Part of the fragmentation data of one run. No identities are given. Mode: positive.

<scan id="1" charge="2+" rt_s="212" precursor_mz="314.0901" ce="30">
<mzs>84.0454 130.0493 231.0447 90.0555 191.0482 91.0552 308.0894 71.0658 177.0328 267.1178 369.0916 76.0400 193.0653 213.1264 322.1061 179.0493 235.0223 271.0952 116.0710 243.0442 149.0232 233.0595 199.0716 131.0526 545.0942 171.1133 249.0356 142.0484</mzs>
<intensities>100.0 82.0 44.3 35.5 26.2 22.4 19.7 18.5 14.7 14.4 13.0 12.9 12.5 11.9 11.6 10.7 10.6 10.4 8.9 8.5 8.4 8.4 8.2 7.8 7.4 7.4 7.0 7.0</intensities>
</scan>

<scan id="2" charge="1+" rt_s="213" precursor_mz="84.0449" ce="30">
<mzs>84.0454 56.0503 55.0552</mzs>
<intensities>100.0 19.3 1.3</intensities>
</scan>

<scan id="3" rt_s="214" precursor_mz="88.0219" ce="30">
<mzs>70.0662 72.9987 69.0707</mzs>
<intensities>100.0 8.6 7.3</intensities>
</scan>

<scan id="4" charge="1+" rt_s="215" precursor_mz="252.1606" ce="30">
<mzs>98.9845 197.1148 237.9089 94.9870 69.0707</mzs>
<intensities>100.0 35.0 25.6 25.4 24.0</intensities>
</scan>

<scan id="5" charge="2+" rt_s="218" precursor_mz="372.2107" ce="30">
<mzs>372.2113 175.1181 70.0657 60.0567 71.0862 363.6966 57.0709 569.3016 474.2336 587.3176 85.1016 225.1698 112.0872 357.2259 129.0549 75.0270 117.0737 183.1496 116.0710 158.0927 93.0375 497.3171 552.2738 370.1768 115.0870 570.3065 157.1094 140.0811</mzs>
<intensities>100.0 75.0 72.1 43.3 32.4 26.5 25.9 24.7 20.0 19.6 18.8 18.7 18.3 18.0 17.7 15.9 15.0 14.8 13.3 12.8 12.4 10.8 10.7 9.7 9.5 8.1 7.4 6.5</intensities>
</scan>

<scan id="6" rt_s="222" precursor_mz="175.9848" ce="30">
<mzs>88.0222 130.0326 114.9571 117.9800 115.9644 116.9717 131.0360 132.9672 161.9704</mzs>
<intensities>100.0 87.5 14.8 12.8 7.6 5.8 5.7 5.5 4.1</intensities>
</scan>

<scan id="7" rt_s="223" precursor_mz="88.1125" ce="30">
<mzs>70.0662 72.9987</mzs>
<intensities>100.0 8.2</intensities>
</scan>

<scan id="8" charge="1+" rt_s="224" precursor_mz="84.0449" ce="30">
<mzs>84.0454 56.0503 55.0551</mzs>
<intensities>100.0 19.6 1.3</intensities>
</scan>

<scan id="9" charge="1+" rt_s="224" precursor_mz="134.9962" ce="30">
<mzs>84.9607 107.0492 95.0502 91.0552 115.8862 118.9769 53.0394</mzs>
<intensities>100.0 68.0 38.0 29.5 15.2 14.4 13.1</intensities>
</scan>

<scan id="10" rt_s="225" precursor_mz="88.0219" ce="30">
<mzs>70.0662 72.9988 69.0706</mzs>
<intensities>100.0 7.8 7.1</intensities>
</scan>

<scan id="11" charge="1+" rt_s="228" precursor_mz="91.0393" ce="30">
<mzs>72.0818 72.9379 65.0395 70.0657 73.0846 59.0304 51.0392</mzs>
<intensities>100.0 9.0 6.4 5.8 5.8 5.7 4.9</intensities>
</scan>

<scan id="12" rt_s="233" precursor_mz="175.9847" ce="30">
<mzs>88.0222 130.0326 114.9571 117.9801 115.9645 116.9717 132.9670 131.0361 89.0254</mzs>
<intensities>100.0 84.3 16.1 12.4 7.8 6.5 5.0 5.0 4.0</intensities>
</scan>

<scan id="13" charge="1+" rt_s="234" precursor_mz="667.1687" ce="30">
<mzs>156.0648 184.0603 231.0429 416.1096 355.0714 177.0328 235.0223 112.0759 201.0874 421.0886 377.1157 243.0442 253.0799 388.1167 330.1320 491.1377 211.0204 564.1437 398.1029 625.2222 199.0716 591.1681 257.0789 53.0790 473.1287 619.5379 211.8280 109.0982</mzs>
<intensities>100.0 82.6 32.0 28.7 20.9 20.9 15.1 12.6 11.2 10.1 9.5 9.3 8.8 8.6 7.5 7.3 7.0 7.0 6.7 6.1 6.1 6.0 6.0 5.7 5.7 5.3 5.2 4.9</intensities>
</scan>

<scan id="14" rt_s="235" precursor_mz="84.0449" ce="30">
<mzs>84.0454 56.0503 55.0551</mzs>
<intensities>100.0 20.9 1.6</intensities>
</scan>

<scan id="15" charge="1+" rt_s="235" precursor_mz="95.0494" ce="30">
<mzs>95.0494 67.0553 53.0394 68.0504 55.0552</mzs>
<intensities>100.0 46.4 26.4 11.1 8.8</intensities>
</scan>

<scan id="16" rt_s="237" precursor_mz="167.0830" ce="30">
<mzs>120.0813 121.0846</mzs>
<intensities>100.0 12.7</intensities>
</scan>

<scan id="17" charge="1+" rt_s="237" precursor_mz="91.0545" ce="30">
<mzs>91.0551 72.0818 65.0396 70.0657 73.0846 57.0738</mzs>
<intensities>100.0 38.7 14.1 3.6 3.5 2.2</intensities>
</scan>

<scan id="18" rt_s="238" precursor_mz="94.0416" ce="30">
<mzs>94.0414 53.0395 91.0552 66.0470 77.0397 67.0552 92.0580 59.9499</mzs>
<intensities>100.0 44.3 43.7 23.3 6.5 5.8 5.6 5.4</intensities>
</scan>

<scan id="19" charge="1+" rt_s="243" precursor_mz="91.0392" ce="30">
<mzs>72.0817 72.9379 70.0657 73.0461 59.0308 58.0294</mzs>
<intensities>100.0 7.3 5.9 5.6 5.1 4.8</intensities>
</scan>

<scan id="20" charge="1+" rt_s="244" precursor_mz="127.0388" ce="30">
<mzs>127.0392 82.0656 109.0290 110.0238 71.0499 85.0519 83.0862 84.0813 81.0707 58.0542</mzs>
<intensities>100.0 20.5 20.4 15.1 11.2 7.6 7.5 7.2 6.7 5.5</intensities>
</scan>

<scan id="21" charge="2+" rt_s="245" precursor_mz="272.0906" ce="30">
<mzs>123.0440 165.0545 147.0448 179.0490 208.0969 119.0494 232.0736 233.0588 84.0447 189.0329 162.0922 130.0497 308.0915 76.0224 70.9160 166.0587 194.5701 245.0619 304.0972 257.0750 291.0625 161.0967 217.5742 209.1002 121.0657 290.0807 259.8734 258.9026</mzs>
<intensities>100.0 83.6 63.9 50.9 50.5 47.0 46.9 37.0 33.8 30.2 24.4 18.8 17.5 13.6 12.8 9.8 9.2 8.7 8.4 7.9 7.6 7.4 6.9 6.5 6.0 5.6 5.3 4.9</intensities>
</scan>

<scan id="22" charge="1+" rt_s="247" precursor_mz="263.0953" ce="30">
<mzs>263.0975 232.0773</mzs>
<intensities>100.0 0.7</intensities>
</scan>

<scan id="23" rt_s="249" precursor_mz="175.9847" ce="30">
<mzs>88.0221 130.0326 117.9800 114.9570 115.9642 131.0360 132.9669 116.9717</mzs>
<intensities>100.0 87.7 11.6 11.5 7.8 5.9 4.8 4.4</intensities>
</scan>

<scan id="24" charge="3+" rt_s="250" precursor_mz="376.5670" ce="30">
<mzs>129.1022 716.4009 358.7032 86.0968 84.0811 201.1224 143.1171 717.3971 619.3478 359.2065 404.2606 299.2079 171.1132 698.3925 815.4739 892.1873 308.1817 101.1075 281.1949 718.4005 676.1303 615.3470 542.6042 183.1144 225.1605 344.0398 173.7591 350.1978</mzs>
<intensities>100.0 79.0 62.0 48.9 43.0 42.7 40.5 19.9 18.4 17.0 10.6 10.1 10.0 7.9 7.3 7.1 6.8 6.8 6.7 5.9 5.9 5.8 5.8 5.7 5.7 5.6 5.5 5.4</intensities>
</scan>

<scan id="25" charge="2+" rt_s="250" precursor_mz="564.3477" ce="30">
<mzs>716.4012 129.1023 886.5073 717.3972 327.1990 887.5046 84.0813 815.4519 228.1346 330.0751 242.1875 757.7305 130.1058 313.2199 970.4637 619.1285 816.4688 320.0109 98.0718 145.2172 132.2373 265.0349 244.4264 85.8633</mzs>
<intensities>100.0 87.5 42.9 32.3 31.3 19.7 17.6 13.4 12.2 10.9 9.6 9.3 9.3 9.2 9.1 8.9 8.7 8.3 7.4 7.3 7.3 7.1 6.8 6.2</intensities>
</scan>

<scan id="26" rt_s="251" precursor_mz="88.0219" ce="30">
<mzs>70.0662 72.9987 69.0707 56.0502</mzs>
<intensities>100.0 10.5 5.8 4.2</intensities>
</scan>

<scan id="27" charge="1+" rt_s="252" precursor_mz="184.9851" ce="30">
<mzs>88.0223 172.9925 144.9984 83.0864 154.9814 119.9504 116.9668 126.0551 159.9854 89.9408 80.9455 90.9481 109.0647 107.9508 131.9536 102.9479 152.1070</mzs>
<intensities>100.0 63.1 15.8 13.2 11.7 10.8 10.5 9.1 9.1 8.8 7.6 7.4 6.2 5.1 5.0 4.9 4.7</intensities>
</scan>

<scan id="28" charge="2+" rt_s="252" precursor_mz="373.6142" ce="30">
<mzs>136.0623 160.0429 69.8548 233.0595 206.0763 116.0532 179.0493 76.0224 130.0495 189.0331 308.0945 206.5767 161.0443 183.0721 70.0662 55.0555 346.2841 416.2301 57.0705 162.0218 137.0660 345.8322 516.9951 611.4711 84.0813 227.0858 98.9845 81.2003</mzs>
<intensities>100.0 64.2 17.0 16.6 13.9 13.6 10.4 9.1 8.5 7.6 7.0 6.6 6.3 6.3 5.6 5.4 5.3 5.3 5.2 5.1 4.9 4.9 4.9 4.8 4.7 4.6 4.6 4.4</intensities>
</scan>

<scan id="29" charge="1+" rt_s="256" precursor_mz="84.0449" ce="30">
<mzs>84.0454 56.0503 55.0551</mzs>
<intensities>100.0 19.5 1.9</intensities>
</scan>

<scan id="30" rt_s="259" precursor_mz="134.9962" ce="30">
<mzs>84.9604 107.0500 91.0552 95.0502 53.0394 109.9756</mzs>
<intensities>100.0 57.9 27.9 20.9 8.5 8.5</intensities>
</scan>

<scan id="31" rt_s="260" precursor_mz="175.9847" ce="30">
<mzs>88.0222 130.0326 114.9571 117.9800 115.9643 116.9717 132.9674 131.0361</mzs>
<intensities>100.0 87.5 14.1 13.4 7.2 5.6 5.1 5.1</intensities>
</scan>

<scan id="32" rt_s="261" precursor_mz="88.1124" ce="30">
<mzs>70.0662 72.9987</mzs>
<intensities>100.0 8.5</intensities>
</scan>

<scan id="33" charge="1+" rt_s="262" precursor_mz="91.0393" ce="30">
<mzs>72.0818 70.0657 72.9379 55.9354 59.0308 60.0456</mzs>
<intensities>100.0 9.5 8.0 4.6 4.5 4.3</intensities>
</scan>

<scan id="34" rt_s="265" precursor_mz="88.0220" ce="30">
<mzs>70.0662 72.9987 69.0706</mzs>
<intensities>100.0 7.9 6.8</intensities>
</scan>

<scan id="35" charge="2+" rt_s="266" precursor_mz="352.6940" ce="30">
<mzs>86.0969 134.0453 357.2130 74.0608 442.3055 272.1782 543.3483 470.3010 159.0777 88.0402 235.0941 141.0660 187.0716 84.0813 179.1107 443.3045 229.6355 72.1921 116.0343 217.0819 286.1751 358.2143 571.3413 458.2616 102.0552 215.1414 301.2604 329.2179</mzs>
<intensities>100.0 68.5 60.1 54.1 54.0 25.3 21.0 19.8 19.2 18.5 17.3 16.3 15.4 15.2 14.0 13.2 13.0 10.7 10.7 10.5 10.4 10.2 10.1 9.9 9.3 8.2 8.2 8.1</intensities>
</scan>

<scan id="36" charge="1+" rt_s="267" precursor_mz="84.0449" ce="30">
<mzs>84.0454 56.0502 55.0553</mzs>
<intensities>100.0 18.2 2.0</intensities>
</scan>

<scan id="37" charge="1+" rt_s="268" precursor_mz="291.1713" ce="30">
<mzs>228.1048 246.1130 186.0929 245.1165 210.0931 227.1085 254.0987 129.0718 143.0995 253.8799 157.0684 90.0556 55.0184</mzs>
<intensities>100.0 87.2 27.0 12.9 10.3 8.9 6.9 5.8 5.4 5.2 5.0 4.7 4.1</intensities>
</scan>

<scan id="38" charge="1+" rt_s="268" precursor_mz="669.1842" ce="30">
<mzs>156.0648 184.0602 179.0493 334.1048 233.0586 170.0270 142.0317 162.0220 291.0667 245.0585 287.0679 76.0224 379.1310 259.0766 205.0644 308.0945 304.0972 388.1167 416.1093 201.0874 157.0684 84.0447 276.0998 227.0501</mzs>
<intensities>100.0 45.6 39.2 24.3 20.7 18.7 17.0 15.2 13.8 13.8 10.0 8.6 8.5 8.3 7.8 7.6 7.4 6.8 6.4 6.4 4.4 4.3 4.3 4.1</intensities>
</scan>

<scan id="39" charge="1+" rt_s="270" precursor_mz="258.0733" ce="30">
<mzs>218.0713 146.0121 128.0021 228.0561 89.0605</mzs>
<intensities>100.0 44.1 26.3 25.0 22.6</intensities>
</scan>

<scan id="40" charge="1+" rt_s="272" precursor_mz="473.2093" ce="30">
<mzs>210.0927 228.1046 209.0971 186.0924 211.0952 308.1458 254.1018 338.1605 168.0468 272.1118 356.1706 326.1578 202.1075 246.1136</mzs>
<intensities>100.0 31.0 16.1 10.9 7.1 7.0 6.7 6.1 5.5 5.4 5.4 5.0 5.0 4.9</intensities>
</scan>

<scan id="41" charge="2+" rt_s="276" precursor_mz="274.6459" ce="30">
<mzs>104.0533 304.1623 417.2462 56.0502 86.0970 187.0902 209.1174 288.2015 74.0608 209.6202 418.2510 61.0116 427.2278 158.1172 119.0274 253.1678 229.1544 175.1204 70.0657 217.1365 287.1371 305.1663 112.0759 71.8888 199.2582 102.0552 72.8782 149.4780</mzs>
<intensities>100.0 94.5 85.2 69.9 64.7 63.0 59.1 46.3 45.6 37.9 37.2 36.6 36.5 31.2 31.1 28.9 28.3 24.0 19.5 18.6 18.2 16.2 15.5 15.3 15.1 14.8 14.3 13.8</intensities>
</scan>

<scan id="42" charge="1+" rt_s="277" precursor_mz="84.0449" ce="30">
<mzs>84.0454 56.0503 55.0551</mzs>
<intensities>100.0 19.9 1.0</intensities>
</scan>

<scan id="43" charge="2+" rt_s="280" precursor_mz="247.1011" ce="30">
<mzs>158.1171 192.5827 112.1130 84.0447 215.5849 179.0491 132.1017 201.1225 130.0495 86.0970 162.0217 76.0401 233.0596 169.5804 141.0690 88.0402 300.1375 187.1080 212.0912 224.1000 166.0871 102.0551 193.0858 216.0872 308.0894 164.0717 98.0610 155.5832</mzs>
<intensities>100.0 58.5 53.8 49.6 43.0 37.3 36.9 32.6 27.6 25.8 24.8 23.3 19.9 18.4 16.0 15.6 15.3 14.9 14.9 14.1 13.2 11.7 11.7 8.5 8.0 8.0 7.7 7.3</intensities>
</scan>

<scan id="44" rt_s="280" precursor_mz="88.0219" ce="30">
<mzs>70.0662 72.9987 69.0708</mzs>
<intensities>100.0 9.2 7.5</intensities>
</scan>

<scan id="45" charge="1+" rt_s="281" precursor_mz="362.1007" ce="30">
<mzs>156.0649 184.0604 157.0682</mzs>
<intensities>100.0 39.5 4.2</intensities>
</scan>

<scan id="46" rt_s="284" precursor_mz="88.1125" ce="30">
<mzs>70.0657 72.9988</mzs>
<intensities>100.0 7.9</intensities>
</scan>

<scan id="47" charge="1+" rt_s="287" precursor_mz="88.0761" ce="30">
<mzs>88.0762 70.0662 72.9988 69.0708</mzs>
<intensities>100.0 24.9 1.9 1.2</intensities>
</scan>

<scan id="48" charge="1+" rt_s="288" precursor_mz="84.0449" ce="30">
<mzs>84.0454 56.0503 55.0552</mzs>
<intensities>100.0 18.4 1.7</intensities>
</scan>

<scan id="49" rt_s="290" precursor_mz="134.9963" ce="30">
<mzs>84.9606 107.0491 91.0552 95.0502 90.0183 54.9859 90.9481 58.9440 102.9707</mzs>
<intensities>100.0 45.3 23.9 14.1 10.9 10.1 9.3 8.8 8.8</intensities>
</scan>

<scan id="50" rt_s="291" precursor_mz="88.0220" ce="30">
<mzs>70.0662 72.9988 69.0706</mzs>
<intensities>100.0 9.4 8.4</intensities>
</scan>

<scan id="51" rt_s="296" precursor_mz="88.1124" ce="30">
<mzs>70.0662 72.9988</mzs>
<intensities>100.0 8.5</intensities>
</scan>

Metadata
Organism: Homo sapiens
MS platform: Agilent 6545 QTOF
Sample: extract: 80% methanol; strain: MDA-MB-231; genotype: control (empty vector); material: breast cancer cells; chromatography: Reversed phase; Agilent InfityLab Poroshell 120 SB-C18 (100 x 2.1mm, 2.7um)
Data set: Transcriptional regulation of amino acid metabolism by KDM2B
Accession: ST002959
